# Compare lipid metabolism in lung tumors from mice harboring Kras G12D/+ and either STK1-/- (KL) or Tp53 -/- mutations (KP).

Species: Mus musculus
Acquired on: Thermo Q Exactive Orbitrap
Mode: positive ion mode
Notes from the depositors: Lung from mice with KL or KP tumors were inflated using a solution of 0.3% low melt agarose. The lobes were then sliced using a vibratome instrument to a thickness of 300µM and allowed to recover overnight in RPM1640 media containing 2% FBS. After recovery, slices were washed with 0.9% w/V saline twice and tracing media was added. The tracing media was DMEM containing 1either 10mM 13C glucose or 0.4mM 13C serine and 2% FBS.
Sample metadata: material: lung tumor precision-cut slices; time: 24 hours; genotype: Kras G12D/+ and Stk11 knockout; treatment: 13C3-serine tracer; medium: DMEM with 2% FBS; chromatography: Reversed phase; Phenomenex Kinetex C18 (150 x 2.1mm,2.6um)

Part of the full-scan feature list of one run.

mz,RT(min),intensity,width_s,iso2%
819.718,14.97,1.7e7,11,25
839.811,14.97,1.1e7,16,-
833.791,14.97,9.8e6,15,-
825.764,14.98,1.2e8,16,-
835.797,14.98,1.3e7,15,-
730.598,14.98,9.2e6,7,13
869.733,14.98,7.6e6,17,-
822.754,14.99,6.8e7,16,-
827.770,14.99,2.2e7,16,-
824.761,14.99,1.6e7,16,-
837.804,14.99,1.5e7,16,-
826.767,15.03,6.4e7,16,-
823.758,15.03,3.9e7,16,-
638.644,15.03,1.2e7,6,-
640.651,15.03,1.1e7,6,8
639.648,15.03,9.3e6,6,-
901.789,15.05,4.6e7,35,-
843.730,15.14,3.6e7,9,-
650.644,15.15,4.3e8,7,33
632.634,15.15,3.6e8,7,32
672.626,15.15,2.0e7,7,31
1300.281,15.15,1.4e7,5,91
1322.263,15.16,1.1e7,6,96
899.780,15.23,2.1e8,25,-
909.812,15.23,1.0e7,20,-
907.806,15.23,7.7e6,21,-
896.770,15.24,1.1e8,24,-
795.717,15.24,3.2e7,12,29
792.707,15.24,1.6e7,12,29
676.660,15.24,1.5e7,6,29
911.819,15.24,1.3e7,21,80
583.566,15.24,8.9e6,6,8
658.649,15.25,9.8e6,6,29
846.694,15.25,8.3e6,11,-
904.734,15.27,1.2e7,25,-
830.663,15.27,9.7e6,7,20
634.650,15.30,2.0e7,6,-
880.833,15.37,8.5e6,19,-
607.566,15.39,1.8e7,6,7
642.603,15.39,1.2e7,7,-
781.459,15.42,3.8e7,6,6
813.684,15.43,8.1e6,2,-
656.582,15.45,5.4e7,6,10
565.555,15.45,2.7e7,6,8
845.733,15.45,1.0e7,12,24
872.710,15.45,1.0e7,16,17
600.593,15.46,2.3e7,6,9
583.566,15.46,2.3e7,6,9
919.749,15.46,1.2e7,10,24
654.667,15.55,2.8e8,7,9
653.664,15.55,1.8e8,7,-
652.661,15.55,1.7e8,7,-
676.648,15.55,1.3e7,7,9
675.645,15.55,8.2e6,7,-
674.642,15.55,8.1e6,7,-
756.613,15.59,9.3e6,7,-
945.764,15.59,7.7e6,13,22
786.742,15.60,1.1e7,10,-
785.739,15.64,2.2e7,11,-
680.682,15.64,8.0e6,6,10
682.598,15.66,3.2e7,7,11
842.723,15.66,7.5e6,25,-
664.660,15.70,9.9e6,7,21
818.723,15.73,1.5e7,24,23
895.748,15.73,2.9e7,14,24
821.733,15.73,2.6e7,22,23
892.738,15.73,2.3e7,15,25
692.633,15.75,8.1e6,16,-
732.613,15.76,9.5e6,7,12
975.811,15.85,1.1e7,19,39
880.734,15.85,1.0e7,21,-
708.613,15.88,1.7e7,7,12
875.779,15.92,1.9e8,19,18
872.770,15.92,1.6e8,18,23
926.798,15.92,5.2e7,25,-
877.725,15.92,9.0e6,21,-
925.795,15.94,8.8e7,25,-
923.789,15.94,4.6e7,24,-
922.786,15.99,7.0e7,24,-
845.733,16.00,9.5e6,13,-
924.792,16.03,1.9e7,24,-
945.764,16.03,8.3e6,23,-
744.592,16.18,9.8e6,7,15
727.566,16.18,8.5e6,7,15
854.759,16.22,1.4e7,17,-
862.816,16.23,1.2e7,17,-
851.780,16.26,2.7e8,18,17
848.770,16.26,1.6e8,18,-
871.748,16.26,3.5e7,14,18
861.813,16.26,1.8e7,18,-
868.738,16.26,1.8e7,28,28
856.735,16.26,1.3e7,20,-
859.806,16.26,1.2e7,18,-
867.833,16.26,8.4e6,17,-
853.726,16.26,7.8e6,21,26
863.819,16.27,2.1e7,18,88
850.777,16.29,3.8e7,18,-
678.675,16.31,2.1e7,7,31
660.665,16.32,1.6e7,7,29
813.684,16.36,7.5e6,2,-
636.665,16.37,2.3e7,7,10
928.775,16.44,1.0e7,16,25
992.770,16.45,1.2e7,24,29
584.561,16.46,2.5e7,7,8
921.764,16.46,2.2e7,36,-
995.780,16.47,2.1e7,13,23
918.754,16.50,2.0e7,36,27
945.764,16.55,1.8e7,13,-
942.754,16.56,9.0e6,13,28
847.749,16.57,4.1e7,15,20
844.739,16.57,2.9e7,17,24
684.613,16.57,1.5e7,13,11
949.804,16.64,1.2e7,26,-
901.795,16.65,1.1e8,24,21
952.814,16.65,1.3e7,24,16
771.717,16.67,2.8e7,13,34
768.707,16.67,1.4e7,13,29
906.750,16.67,7.9e6,24,-
809.490,16.70,1.7e7,7,7
898.786,16.71,8.2e7,26,-
951.811,16.71,2.0e7,25,-
948.801,16.71,1.8e7,26,-
972.801,16.76,1.1e7,19,-
899.789,16.78,5.5e7,27,-
973.804,16.78,1.1e7,17,-
975.811,16.79,7.6e6,19,-
682.698,16.83,1.0e7,8,8
971.780,16.84,3.1e7,25,-
897.764,16.85,2.9e7,27,-
968.770,16.85,2.1e7,24,28
710.629,16.85,1.1e7,14,12
880.718,16.90,7.9e6,13,20
954.790,16.95,9.4e6,18,27
880.775,17.08,1.4e7,33,-
921.764,17.13,2.4e7,15,-
918.754,17.13,2.0e7,15,-
944.770,17.17,3.5e7,31,-
736.645,17.17,1.1e7,12,-
877.795,17.19,1.3e8,22,19
874.785,17.19,1.2e8,21,24
797.733,17.31,4.8e7,25,26
794.723,17.31,3.2e7,27,25
718.649,17.31,9.7e6,19,17
868.739,17.32,5.4e7,15,-
904.775,17.32,7.4e6,30,22
871.750,17.39,8.9e7,16,-
875.765,17.39,7.9e6,14,98
870.753,17.40,2.3e7,30,-
881.779,17.40,9.9e6,35,65
879.775,17.40,8.5e6,13,-
946.776,17.45,9.3e6,31,-
874.766,17.45,8.5e6,16,-
947.779,17.46,5.9e7,16,18
897.764,17.46,3.6e7,15,21
894.754,17.47,2.4e7,16,24
927.811,17.57,2.6e7,22,23
924.802,17.57,2.2e7,20,26
948.802,17.65,8.6e6,11,-
923.781,17.68,9.4e6,12,-
734.569,17.95,1.1e7,8,9
